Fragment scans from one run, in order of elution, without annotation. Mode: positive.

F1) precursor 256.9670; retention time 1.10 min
178.9454 100%
134.9534 41%
196.9561 16%
132.9547 13%
136.9505 13%
212.9760 12%
180.9500 11%
208.0009 11%
136.9984 9%
133.9637 9%

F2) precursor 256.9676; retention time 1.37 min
178.9462 100%
134.9542 36%
196.9559 33%
180.9422 16%
179.9538 12%
136.9491 10%
176.9483 10%
101.9393 9%
212.9644 6%
135.0071 6%

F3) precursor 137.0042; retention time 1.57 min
97.9931 100%
106.9993 38%
116.0050 35%
98.9823 8%
116.9333 8%
121.0302 7%
90.9815 6%
90.0045 6%
104.0662 5%
105.9766 5%

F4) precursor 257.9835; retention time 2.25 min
178.9460 100%
134.9566 27%
179.9622 18%
162.9691 11%
150.9530 11%
165.1618 10%
123.0840 9%
151.9254 9%
200.9716 7%
139.0797 7%

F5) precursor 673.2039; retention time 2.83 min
348.0863 100%
248.0349 86%
349.0886 24%
226.0507 18%
249.0353 11%
250.0387 11%
292.0256 11%
186.0547 10%
350.0867 8%
346.0925 7%

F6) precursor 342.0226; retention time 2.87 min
226.0538 100%
270.0414 37%
106.0642 32%
227.0563 28%
176.0676 18%
228.0448 12%
130.0665 10%
176.0978 10%
155.0768 10%
107.0690 10%

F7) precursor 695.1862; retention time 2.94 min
370.0699 100%
270.0171 91%
226.0522 51%
371.1841 39%
373.1977 38%
220.0345 33%
371.0722 24%
372.1867 22%
369.1565 14%
252.0069 14%

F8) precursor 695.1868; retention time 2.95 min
370.0681 100%
270.0182 57%
371.1862 27%
220.0349 26%
226.0551 20%
371.0740 19%
272.0148 17%
271.0179 16%
372.0742 13%
373.2011 10%

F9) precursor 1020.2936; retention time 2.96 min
270.0161 100%
695.1666 65%
370.0684 53%
226.0523 30%
348.0870 20%
696.1664 20%
248.0341 14%
697.1625 14%
271.0180 12%
371.0708 9%

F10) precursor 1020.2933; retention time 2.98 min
270.0167 100%
370.0693 59%
695.1673 50%
696.1696 25%
226.0520 24%
348.0861 15%
371.0713 13%
271.0181 11%
220.0328 10%
697.1660 10%

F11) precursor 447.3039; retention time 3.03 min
348.0803 100%
445.2746 97%
370.0674 96%
445.1854 91%
412.2819 86%
347.9949 80%
243.0552 74%
308.9964 72%
161.1402 68%
236.0046 68%

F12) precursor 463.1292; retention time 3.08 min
407.0560 100%
350.9931 63%
263.0118 55%
244.0931 49%
412.2812 29%
188.0291 25%
408.0520 14%
144.0419 12%
351.9962 12%
409.0521 10%

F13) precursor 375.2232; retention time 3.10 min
373.1995 100%
359.2286 14%
295.1681 13%
277.1713 12%
357.2092 10%
137.0641 9%
221.0094 9%
153.0538 9%
176.0067 9%
220.9404 9%

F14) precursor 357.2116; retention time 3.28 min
339.1919 100%
277.0568 82%
277.1424 80%
218.0275 71%
355.1895 61%
279.1521 48%
355.0705 36%
245.0922 31%
295.0618 31%
140.0722 29%

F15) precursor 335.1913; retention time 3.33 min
257.9777 100%
333.1969 70%
256.9619 44%
208.1017 37%
258.2757 36%
258.9630 35%
301.2203 33%
318.2128 31%
161.1335 30%
231.1302 29%

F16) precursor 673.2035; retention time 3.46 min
348.0874 100%
248.0365 29%
292.0245 26%
230.0242 23%
349.0887 17%
350.0844 9%
294.0209 5%
231.0275 5%
424.0404 5%
226.0522 3%

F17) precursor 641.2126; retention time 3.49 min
332.0927 100%
232.0395 57%
276.0283 26%
333.0959 22%
233.0420 9%
334.0923 5%
210.0573 5%
234.0355 3%
331.1899 3%
254.0467 2%

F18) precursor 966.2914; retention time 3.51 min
657.1590 100%
457.0548 80%
557.1053 47%
458.0600 38%
354.0724 35%
411.0677 34%
658.1693 33%
379.0764 26%
659.1598 26%
663.1810 23%

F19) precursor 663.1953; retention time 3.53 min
254.0216 100%
354.0754 94%
355.0780 21%
357.2036 21%
148.9679 12%
355.1891 11%
255.0237 10%
208.0325 10%
210.0594 9%
356.0737 8%

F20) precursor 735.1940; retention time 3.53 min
557.1056 100%
657.1616 88%
333.0890 73%
457.0554 42%
411.0703 40%
248.0033 40%
558.1114 35%
658.1611 30%
559.1065 27%
351.1042 27%

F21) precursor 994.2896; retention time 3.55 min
254.0211 100%
685.1566 76%
485.0518 34%
686.1646 32%
255.0223 19%
354.0751 18%
585.1092 15%
687.1567 12%
682.2639 10%
355.0790 9%

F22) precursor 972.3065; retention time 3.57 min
354.0738 100%
254.0210 42%
663.1794 31%
355.0750 17%
210.0593 13%
664.1748 13%
413.0673 10%
356.0753 9%
255.0227 9%
465.0436 9%

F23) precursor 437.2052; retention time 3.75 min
357.2036 100%
359.2223 53%
358.2084 48%
296.1395 39%
279.2356 38%
110.0396 36%
201.0789 36%
315.1033 36%
98.9869 35%
434.2580 35%

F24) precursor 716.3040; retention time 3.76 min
437.1933 100%
438.1958 44%
439.2012 13%
645.8118 5%
520.8035 4%
377.8973 4%
427.0496 4%
647.9531 4%
354.1480 4%
436.2020 4%

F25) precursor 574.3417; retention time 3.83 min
443.1858 100%
373.1469 54%
301.0782 47%
259.0768 45%
281.1333 44%
275.0810 43%
270.9850 42%
331.1006 39%
444.1896 39%
555.3058 35%

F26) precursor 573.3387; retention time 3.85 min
443.1840 100%
571.2118 57%
185.0426 52%
443.2405 50%
259.0768 49%
301.0935 48%
431.1838 46%
437.1941 46%
418.1428 39%
283.0299 38%

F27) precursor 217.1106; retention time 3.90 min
178.9435 100%
141.0015 87%
137.0036 78%
96.0545 68%
181.0471 68%
179.0974 63%
128.9936 59%
182.0634 57%
211.0982 57%
158.0901 54%

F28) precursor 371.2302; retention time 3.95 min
339.1905 100%
321.1819 74%
286.1373 70%
214.9185 52%
235.1372 48%
295.1422 39%
341.2229 39%
312.1884 37%
369.2585 37%
296.1514 36%

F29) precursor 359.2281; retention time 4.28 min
357.1986 100%
288.9098 42%
354.1670 42%
235.0427 34%
305.9500 32%
170.9698 31%
292.0134 30%
188.1125 29%
210.9684 29%
197.1283 29%

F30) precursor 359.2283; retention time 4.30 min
357.2045 100%
197.1361 61%
357.1469 53%
263.9332 47%
288.9281 47%
299.0890 47%
143.0010 45%
281.0746 44%
318.0816 44%
133.1015 43%

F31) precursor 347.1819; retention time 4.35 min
310.1298 100%
331.2634 59%
248.0412 55%
188.0223 53%
312.1302 52%
279.1792 43%
187.1473 42%
225.1290 39%
344.1224 39%
213.1623 39%

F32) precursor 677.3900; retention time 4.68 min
515.3151 100%
516.3253 32%
674.3552 29%
674.8598 23%
542.2529 20%
261.0950 19%
517.3317 18%
228.0586 17%
499.3257 15%
498.9048 14%

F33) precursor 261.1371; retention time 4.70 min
259.1191 100%
236.9443 61%
214.1339 54%
162.9749 50%
203.1586 50%
95.0468 49%
174.9929 49%
234.1372 49%
135.1159 48%
181.0472 47%

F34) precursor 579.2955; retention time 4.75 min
353.2646 100%
481.1083 100%
425.0450 59%
482.1160 28%
346.9971 25%
381.0602 22%
387.1460 20%
449.7169 20%
483.0992 20%
548.2769 20%

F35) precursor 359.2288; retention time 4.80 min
357.1457 100%
357.1939 29%
220.9323 21%
288.1590 17%
328.9528 15%
189.0881 15%
225.0363 15%
287.1140 15%
249.1748 14%
292.2036 14%

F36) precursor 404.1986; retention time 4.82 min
347.1706 100%
323.1742 87%
310.1592 82%
401.2303 71%
356.1909 59%
156.0350 50%
358.6720 50%
153.0339 47%
347.6685 47%
326.1193 46%

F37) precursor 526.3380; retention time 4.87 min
428.4904 100%
447.3859 90%
202.0227 88%
357.3200 79%
500.8414 79%
324.1516 78%
194.9458 76%
406.1349 75%
430.1565 75%
222.1171 73%

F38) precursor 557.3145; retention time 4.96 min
313.2724 100%
331.2820 63%
239.2370 56%
332.2836 47%
314.2779 46%
257.2447 12%
240.2417 12%
528.5042 11%
465.2524 9%
537.7764 8%

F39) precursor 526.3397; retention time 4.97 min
390.2348 100%
224.1361 45%
390.3311 38%
329.0748 37%
186.0837 35%
394.6685 35%
461.3160 34%
451.4392 34%
335.2265 33%
368.2219 33%

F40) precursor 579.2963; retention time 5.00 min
353.2657 100%
354.2690 22%
577.3742 13%
561.2710 11%
291.0746 9%
490.5951 9%
333.3118 9%
192.0660 8%
423.1666 8%
445.2972 8%

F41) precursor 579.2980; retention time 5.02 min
353.2654 100%
354.2703 21%
341.0509 11%
561.2714 9%
230.9932 5%
232.9904 4%
270.3117 4%
552.0016 4%
491.3193 4%
544.3270 4%

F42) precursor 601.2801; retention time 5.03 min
270.9829 100%
360.0374 49%
141.0252 39%
171.8164 39%
509.2451 39%
547.0701 39%
407.2986 34%
300.2050 32%
410.8369 32%
507.1006 31%

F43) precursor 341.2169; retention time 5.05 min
323.1983 100%
339.1913 28%
301.2167 27%
252.3074 23%
322.1873 23%
252.0641 21%
217.1852 20%
295.1619 20%
164.9701 19%
173.0997 19%

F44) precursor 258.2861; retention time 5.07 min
256.2991 100%
133.0783 48%
209.1190 47%
173.0629 46%
72.9891 45%
199.9570 43%
111.0481 42%
107.0844 39%
146.9113 38%
215.1015 38%

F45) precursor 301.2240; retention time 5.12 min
283.2040 100%
265.1961 81%
145.1002 80%
159.1188 67%
162.9733 66%
173.1302 65%
266.1977 64%
185.1305 57%
241.1535 52%
205.1233 50%

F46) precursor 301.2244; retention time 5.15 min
283.2070 100%
173.1322 86%
117.0694 71%
145.1014 69%
207.1384 68%
187.1500 59%
175.1526 56%
219.1365 50%
159.1122 49%
109.0978 48%

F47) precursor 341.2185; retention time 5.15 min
323.1998 100%
94.0751 54%
265.1304 49%
321.1945 44%
260.8185 43%
277.1803 42%
339.2692 41%
141.0558 40%
327.2076 40%
324.2012 39%

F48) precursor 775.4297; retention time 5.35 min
313.2798 100%
519.1655 85%
226.9520 68%
441.2975 64%
181.9880 60%
341.2213 60%
754.9250 58%
175.0795 56%
503.2885 56%
649.4015 56%

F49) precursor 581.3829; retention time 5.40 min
175.9601 100%
290.9218 93%
447.8985 89%
347.4190 82%
372.9335 81%
335.1756 79%
541.2565 79%
507.8305 77%
261.0466 74%
345.3669 74%

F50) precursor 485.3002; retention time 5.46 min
313.2726 100%
314.2812 15%
247.0599 13%
173.0156 11%
277.1338 11%
467.3073 11%
437.7008 10%
383.1511 10%
388.2384 9%
433.0912 9%

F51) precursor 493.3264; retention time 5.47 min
239.2380 100%
448.1559 76%
135.1226 75%
407.0814 71%
451.2030 68%
405.1842 67%
418.0079 65%
363.7399 64%
445.1106 62%
433.3690 61%

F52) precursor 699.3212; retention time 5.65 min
583.2536 100%
314.2763 51%
443.0611 49%
697.2738 42%
158.9593 40%
584.2665 39%
591.3438 39%
592.2443 39%
550.2671 36%
432.2754 36%

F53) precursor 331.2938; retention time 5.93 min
313.2733 100%
239.2339 57%
240.2402 35%
221.2249 23%
93.0701 20%
314.2757 19%
137.1336 18%
257.2497 17%
312.8423 12%
152.1510 10%

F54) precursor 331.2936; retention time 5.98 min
313.2734 100%
239.2358 97%
240.2397 30%
314.2766 28%
95.0866 18%
257.2455 13%
109.1013 9%
123.1152 9%
329.2750 9%
221.2272 8%

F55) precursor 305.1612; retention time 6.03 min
266.1434 100%
275.1533 54%
303.2277 19%
131.0013 13%
203.0202 11%
245.0291 10%
295.1932 10%
110.0123 9%
171.1151 9%
193.0383 8%

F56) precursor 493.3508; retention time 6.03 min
401.2868 100%
239.2345 55%
402.2932 50%
313.2707 47%
383.2801 24%
145.0489 21%
240.2383 16%
257.2437 14%
341.2793 13%
138.0908 12%

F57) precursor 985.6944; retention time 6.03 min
401.2898 100%
239.2367 46%
402.2910 38%
313.2755 28%
475.3280 19%
314.2746 17%
493.3474 16%
127.0388 14%
577.2534 13%
240.2382 13%

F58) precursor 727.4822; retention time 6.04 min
539.2781 100%
725.5208 86%
415.4279 78%
226.9539 69%
313.2757 69%
407.1857 69%
515.3187 69%
313.2049 67%
316.0715 67%
709.4297 65%

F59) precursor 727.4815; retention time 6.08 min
725.3134 100%
530.2792 42%
177.0044 41%
321.0590 41%
724.5189 40%
724.4362 38%
292.2237 38%
324.2371 38%
712.4972 38%
504.8841 37%

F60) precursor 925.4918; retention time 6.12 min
922.0128 100%
923.0142 47%
313.2698 20%
354.2601 12%
293.1466 12%
137.0661 12%
227.9626 11%
311.2710 11%
131.0406 11%
225.0691 11%

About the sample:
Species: Cyanobacteria
Mass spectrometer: maXis
Preparation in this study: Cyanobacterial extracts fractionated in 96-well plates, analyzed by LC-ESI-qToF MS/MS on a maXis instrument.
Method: LC-ESI-qToF MS/MS, maXis
Dataset: Cyanobacteria
